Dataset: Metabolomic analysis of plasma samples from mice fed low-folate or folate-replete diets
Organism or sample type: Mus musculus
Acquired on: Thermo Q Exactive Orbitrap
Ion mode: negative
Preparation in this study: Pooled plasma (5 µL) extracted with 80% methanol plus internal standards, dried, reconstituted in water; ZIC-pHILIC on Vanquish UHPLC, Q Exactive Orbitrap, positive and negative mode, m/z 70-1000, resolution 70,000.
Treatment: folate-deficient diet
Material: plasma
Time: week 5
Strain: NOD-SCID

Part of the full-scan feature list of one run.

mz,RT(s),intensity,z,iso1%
351.070,404,2.9e4,-,-
180.053,405,9.8e4,-,-
157.051,405,8.5e4,-,-
103.999,405,7.4e4,-,-
127.051,405,4.3e4,-,-
570.170,405,4.3e4,-,-
264.061,405,3.5e4,-,-
311.169,405,3.2e4,-,-
355.099,405,2.9e4,-,-
376.935,406,1.7e5,-,-
124.986,406,8.8e4,-,-
116.035,406,6.3e4,-,-
209.828,406,4.5e4,-,-
241.010,406,4.4e4,-,-
124.985,406,4.2e4,-,-
613.158,406,3.7e4,-,-
308.078,408,2.1e5,1,20
124.987,408,1.3e5,-,-
301.006,408,1.2e5,-,-
163.054,408,9.2e4,-,-
199.098,408,5.1e4,-,-
163.052,408,4.4e4,-,-
314.730,408,3.4e4,-,-
317.019,408,3.3e4,-,-
160.992,408,3.2e4,-,-
141.067,408,3.1e4,-,-
93.046,409,2.9e5,-,-
303.120,409,1.6e5,1,16
125.991,409,1.5e5,-,-
196.073,409,1.1e5,-,-
145.051,409,7.3e4,-,-
289.017,409,7.1e4,-,-
166.994,409,4.8e4,-,-
74.025,409,4.7e4,-,-
290.094,409,4.2e4,-,-
431.105,409,3.5e4,-,-
345.013,410,2.3e5,1,14
113.025,410,1.9e5,-,-
367.038,410,1.8e5,-,-
291.090,410,1.4e5,-,-
335.116,410,1.4e5,-,-
298.957,410,1.1e5,-,-
247.063,410,9.2e4,-,-
318.997,410,8.8e4,-,-
344.017,410,8.0e4,-,-
387.078,410,7.2e4,-,-
203.054,410,5.4e4,-,-
222.099,410,4.9e4,-,-
285.046,410,4.9e4,-,-
229.033,410,4.7e4,-,-
299.990,410,4.6e4,-,-
112.041,410,4.4e4,-,-
366.995,410,4.2e4,-,-
219.019,410,3.8e4,-,-
336.080,410,3.8e4,-,-
158.083,410,3.4e4,-,-
225.025,410,3.4e4,-,-
224.888,410,3.3e4,-,-
348.124,410,3.2e4,-,-
377.935,410,3.1e4,-,-
127.040,410,3.1e4,-,-
352.106,410,3.0e4,-,-
405.146,410,2.9e4,-,-
764.569,410,2.8e4,-,-
454.912,410,2.7e4,-,-
223.009,411,2.6e5,-,-
101.024,411,2.5e5,-,-
225.036,411,1.8e5,-,-
300.987,411,1.6e5,-,-
199.038,411,1.5e5,-,-
130.051,411,1.5e5,-,-
79.957,411,1.3e5,-,-
265.148,411,9.1e4,-,-
122.976,411,7.0e4,-,-
202.969,411,7.0e4,-,-
225.969,411,6.8e4,-,-
374.150,411,5.4e4,-,-
203.042,411,5.2e4,-,-
630.181,411,4.6e4,-,-
378.964,411,4.5e4,-,-
778.236,411,4.1e4,-,-
201.035,411,3.9e4,-,-
201.018,411,3.8e4,-,-
334.120,411,3.6e4,-,-
97.030,411,2.9e4,-,-
241.072,411,2.7e4,-,-
267.035,412,1.3e5,-,-
167.035,412,9.8e4,-,-
131.035,412,9.7e4,-,-
236.932,412,8.3e4,-,-
222.013,412,6.0e4,-,-
634.182,412,5.8e4,-,-
404.980,412,3.1e4,-,-
96.009,412,2.9e4,-,-
166.047,412,2.9e4,-,-
266.039,414,4.1e4,-,-
159.018,414,4.0e4,-,-
224.032,414,3.8e4,-,-
279.164,414,3.1e4,-,-
256.094,414,2.8e4,-,-
88.041,414,2.8e4,-,-
234.934,415,1.3e5,-,-
369.061,415,7.5e4,-,-
278.125,415,6.6e4,-,-
203.068,415,5.0e4,-,-
174.017,415,3.0e4,-,-
264.088,415,2.9e4,-,-
294.766,416,2.9e5,-,-
633.179,416,2.0e5,-,-
173.093,416,8.6e4,-,-
116.929,416,5.8e4,-,-
163.070,416,5.6e4,-,-
243.058,416,2.7e4,-,-
153.031,417,2.7e5,1,8
187.867,417,7.2e4,-,-
218.829,417,3.0e4,-,-
216.099,418,2.8e5,-,-
146.083,418,2.6e5,-,-
230.104,418,1.2e5,-,-
265.045,418,9.2e4,-,-
188.940,418,6.8e4,-,-
312.012,419,4.7e4,-,-
167.054,419,3.6e4,-,-
102.020,419,3.1e4,-,-
174.963,419,2.9e4,-,-
320.048,419,2.8e4,-,-
127.040,419,2.8e4,-,-
213.186,419,2.7e4,-,-
207.830,421,2.6e5,-,-
231.088,421,3.8e4,-,-
221.067,421,3.5e4,-,-
161.009,422,4.1e4,-,-
168.042,422,3.2e4,-,-
100.041,422,3.2e4,-,-
173.958,423,2.0e5,-,-
155.947,423,1.0e5,-,-
868.983,423,8.3e4,-,-
283.802,423,7.7e4,-,-
325.185,423,4.0e4,-,-
376.072,424,7.7e4,-,-
204.914,424,4.7e4,-,-
221.082,424,3.4e4,-,-
206.047,425,1.5e5,-,-
868.839,425,9.0e4,-,-
143.046,425,8.8e4,-,-
107.934,427,2.4e5,-,-
215.068,427,1.2e5,-,-
290.037,428,1.3e5,-,-
475.183,428,9.6e4,1,24
868.549,428,7.4e4,-,-
113.036,428,5.1e4,-,-
241.120,428,4.2e4,-,-
290.030,428,3.8e4,-,-
75.009,429,1.6e5,-,-
233.078,429,8.8e4,-,-
128.072,429,8.4e4,-,-
157.026,429,7.4e4,-,-
281.112,429,6.2e4,-,-
327.160,429,6.1e4,-,-
280.903,430,6.7e4,-,-
189.077,430,5.3e4,-,-
116.105,430,3.2e4,-,-
156.955,430,3.1e4,-,-
192.034,430,2.7e4,-,-
171.067,431,2.2e5,-,-
260.134,431,1.0e5,-,-
162.960,431,7.8e4,-,-
171.042,431,7.2e4,-,-
260.918,431,3.2e4,-,-
194.069,431,3.0e4,-,-
909.176,431,2.8e4,-,-
248.925,433,2.5e5,-,-
298.914,433,9.5e4,-,-
868.696,433,9.5e4,-,-
220.937,433,6.4e4,-,-
377.143,433,5.2e4,-,-
125.036,433,4.0e4,-,-
117.069,433,3.8e4,-,-
274.130,433,3.7e4,-,-
153.092,433,3.4e4,-,-
141.003,433,2.8e4,-,-
392.033,433,2.8e4,-,-
908.925,433,2.8e4,-,-
217.109,434,2.0e5,1,12
127.077,434,9.7e4,-,-
152.987,434,4.4e4,-,-
371.976,434,3.7e4,-,-
252.920,434,3.7e4,-,-
250.037,434,3.7e4,-,-
344.148,434,3.1e4,-,-
197.082,434,3.0e4,-,-
362.115,434,3.0e4,-,-
380.863,434,2.9e4,-,-
364.982,435,2.6e5,1,12
255.133,435,1.5e5,-,-
390.982,435,7.0e4,-,-
116.068,435,6.1e4,-,-
241.957,435,5.9e4,-,-
195.030,435,5.4e4,-,-
868.410,435,5.3e4,-,-
